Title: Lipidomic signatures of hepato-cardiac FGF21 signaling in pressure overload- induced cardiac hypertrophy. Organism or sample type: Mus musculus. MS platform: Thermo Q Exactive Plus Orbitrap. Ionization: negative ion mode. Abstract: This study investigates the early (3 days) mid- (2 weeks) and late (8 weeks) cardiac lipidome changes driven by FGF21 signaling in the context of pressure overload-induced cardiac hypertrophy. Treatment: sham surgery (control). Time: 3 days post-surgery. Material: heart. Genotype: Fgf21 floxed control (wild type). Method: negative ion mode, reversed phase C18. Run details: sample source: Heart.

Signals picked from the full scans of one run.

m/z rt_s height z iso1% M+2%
607.0227 325 8.3e4 - - -
461.0435 325 8.2e4 - - -
174.9977 325 7.4e4 - - -
821.5350 325 7.3e4 - - -
477.0183 325 7.0e4 - - -
663.0479 325 7.0e4 - - -
1022.4923 325 2.7e5 - - -
229.0089 325 1.1e5 - - -
423.0082 325 1.1e5 - - -
230.9878 325 8.7e4 - - -
523.0403 325 8.6e4 - - -
279.0063 325 8.1e4 - - -
861.4214 325 7.6e4 - - -
575.0160 325 7.0e4 - - -
431.0329 325 6.9e4 - - -
822.5309 325 6.4e4 - - -
212.9972 326 1.1e5 - - -
369.0361 326 1.0e5 - - -
413.0058 326 1.0e5 - - -
255.0261 326 9.8e4 - - -
529.0307 326 9.4e4 - - -
581.0437 326 8.3e4 - - -
365.0049 326 7.7e4 - - -
345.0184 326 7.3e4 - - -
625.0499 326 6.8e4 - - -
467.0339 326 6.6e4 - - -
169.0070 326 6.5e4 - - -
340.8600 326 1.7e5 - - -
719.4879 326 1.3e5 - - -
305.0232 326 1.0e5 - - -
483.0091 326 9.0e4 - - -
234.9832 326 7.5e4 - - -
807.5385 326 6.9e4 - - -
909.5508 327 1.1e5 - - -
276.9915 327 9.9e4 - - -
615.0461 327 9.0e4 - - -
230.9881 327 8.8e4 - - -
347.0140 327 7.4e4 - - -
344.9983 327 7.4e4 - - -
227.0127 327 7.1e4 - - -
397.0114 327 6.9e4 - - -
663.0279 327 6.6e4 - - -
250.9947 328 1.6e5 - - -
226.9944 328 1.5e5 - - -
217.0087 328 7.6e4 - - -
511.0206 328 7.0e4 - - -
287.0126 328 7.0e4 - - -
236.9953 328 6.8e4 - - -
521.0440 328 6.4e4 - - -
341.8579 329 2.7e5 - - -
445.0121 329 7.3e4 - - -
559.0215 330 7.9e4 - - -
806.5356 331 1.2e5 - - -
315.0078 331 8.8e4 - - -
633.0373 331 7.7e4 - - -
343.8534 331 1.2e5 - - -
337.0298 331 1.2e5 - - -
409.0309 331 6.6e4 - - -
467.0339 332 7.0e4 - - -
331.8294 332 6.4e4 - - -
198.8635 332 9.8e4 - - -
332.8273 332 9.8e4 - - -
258.9008 333 2.5e5 - - -
201.8581 333 1.9e5 - - -
215.8453 333 1.2e5 - - -
816.5199 333 1.2e5 1 48 71
245.0041 333 9.0e4 - - -
307.0023 333 8.7e4 - - -
353.0047 333 8.6e4 - - -
819.5180 333 7.2e4 - - -
224.9979 333 7.0e4 - - -
259.9010 333 6.8e4 - - -
305.0032 333 6.7e4 - - -
314.8610 334 9.5e4 - - -
240.9903 334 7.0e4 - - -
765.5772 334 2.3e5 1 51 -
895.5355 334 1.5e5 1 46 -
358.9957 334 7.4e4 - - -
320.9982 335 8.6e4 - - -
199.8502 335 7.7e4 - - -
864.5772 335 6.8e4 - - -
503.0156 335 6.4e4 - - -
985.4762 336 1.2e5 1 83 -
192.9884 336 1.1e5 - - -
377.0249 336 8.1e4 - - -
984.4771 336 7.6e4 - - -
950.5227 336 7.3e4 - - -
449.0068 336 6.6e4 - - -
878.5929 336 1.3e5 1 59 -
551.0335 336 1.0e5 - - -
205.0085 336 9.8e4 - - -
563.0530 336 7.5e4 - - -
451.0027 336 7.4e4 - - -
363.0094 336 7.3e4 - - -
399.0267 336 7.2e4 - - -
924.5776 337 1.9e5 1 53 -
212.9973 337 1.2e5 - - -
303.0075 337 8.1e4 - - -
597.0187 337 7.9e4 - - -
491.0340 337 7.2e4 - - -
599.0350 337 6.6e4 - - -
808.5151 338 1.0e5 - - -
601.0310 338 8.7e4 - - -
1084.3672 338 8.2e4 1 67 -
950.5922 338 7.5e4 - - -
266.9899 338 6.9e4 - - -
925.4086 338 1.1e5 - - -
317.0065 338 7.4e4 - - -
285.0169 338 7.3e4 - - -
832.5508 339 1.3e5 1 65 -
559.0213 339 8.5e4 - - -
643.0407 339 7.9e4 - - -
299.0162 339 7.9e4 - - -
854.4954 340 1.7e5 1 56 -
577.0320 340 7.7e4 - - -
659.0357 340 7.4e4 - - -
327.0079 340 7.3e4 - - -
934.4400 340 3.1e5 - - -
920.4397 340 2.5e5 1 48 -
455.0146 340 1.0e5 - - -
547.0215 340 1.0e5 - - -
171.0063 340 8.3e4 - - -
790.5206 341 3.0e5 1 34 -
808.5511 341 1.4e5 1 63 -
932.4000 341 1.0e5 - - -
157.8996 341 7.9e4 - - -
509.0440 341 7.7e4 - - -
764.5238 342 1.5e5 - - -
539.0350 342 8.3e4 - - -
429.0174 342 6.5e4 - - -
756.4977 342 1.7e5 1 56 -
800.5246 342 1.2e5 1 48 -
371.0151 342 1.1e5 - - -
587.0355 342 9.5e4 - - -
285.0005 342 9.1e4 - - -
623.0537 342 7.9e4 - - -
641.0447 342 7.7e4 - - -
511.0215 342 7.6e4 - - -
591.0474 342 7.2e4 - - -
523.0226 342 7.0e4 - - -
477.0380 342 6.9e4 - - -
463.0397 342 6.6e4 - - -
884.4401 343 2.6e5 1 49 -
795.5183 343 2.2e5 1 49 -
463.0226 343 1.1e5 - - -
417.0173 343 1.0e5 - - -
929.3996 343 8.9e4 - - -
854.5730 343 8.7e4 - - -
930.4006 343 8.6e4 1 94 -
543.0466 343 8.3e4 - - -
625.0500 343 8.0e4 - - -
605.0261 343 7.9e4 - - -
320.9982 343 7.9e4 - - -
427.0413 343 7.5e4 - - -
471.0090 343 7.3e4 - - -
703.0421 343 7.2e4 - - -
435.0276 343 7.0e4 - - -
541.0503 343 6.8e4 - - -
417.0006 343 6.8e4 - - -
673.0515 343 6.7e4 - - -
619.0415 343 6.6e4 - - -
545.0426 343 6.4e4 - - -
527.0349 344 1.0e5 - - -
563.0163 344 9.2e4 - - -
639.0293 344 8.9e4 - - -
381.0200 344 8.4e4 - - -
201.9399 344 8.3e4 - - -
349.0133 344 8.2e4 - - -
418.9964 344 7.8e4 - - -
651.0482 344 7.8e4 - - -
445.0319 344 7.7e4 - - -
565.0326 344 7.0e4 - - -
946.4544 344 1.5e5 1 60 -
679.0588 344 9.3e4 - - -
495.0286 344 9.1e4 - - -
431.0162 344 9.1e4 - - -
735.0482 344 8.0e4 - - -
669.0394 344 7.7e4 - - -
631.0413 344 7.3e4 - - -
235.0030 344 6.9e4 - - -
739.0604 344 6.8e4 - - -
637.0329 344 6.5e4 - - -
589.0318 345 9.8e4 - - -
467.0143 345 7.7e4 - - -
493.0495 345 7.4e4 - - -
491.0340 345 6.6e4 - - -
363.0293 345 6.5e4 - - -
220.8867 346 1.2e5 - - -
238.9945 346 9.1e4 - - -
507.0285 346 8.3e4 - - -
399.0102 346 8.1e4 - - -
609.0384 346 7.7e4 - - -
208.9836 346 6.8e4 - - -
567.0281 346 6.8e4 - - -
521.0443 346 6.4e4 - - -
744.4980 347 1.6e5 - - -
212.9972 347 1.4e5 - - -
339.0085 347 1.1e5 - - -
611.0342 347 8.2e4 - - -
621.0380 347 8.2e4 - - -
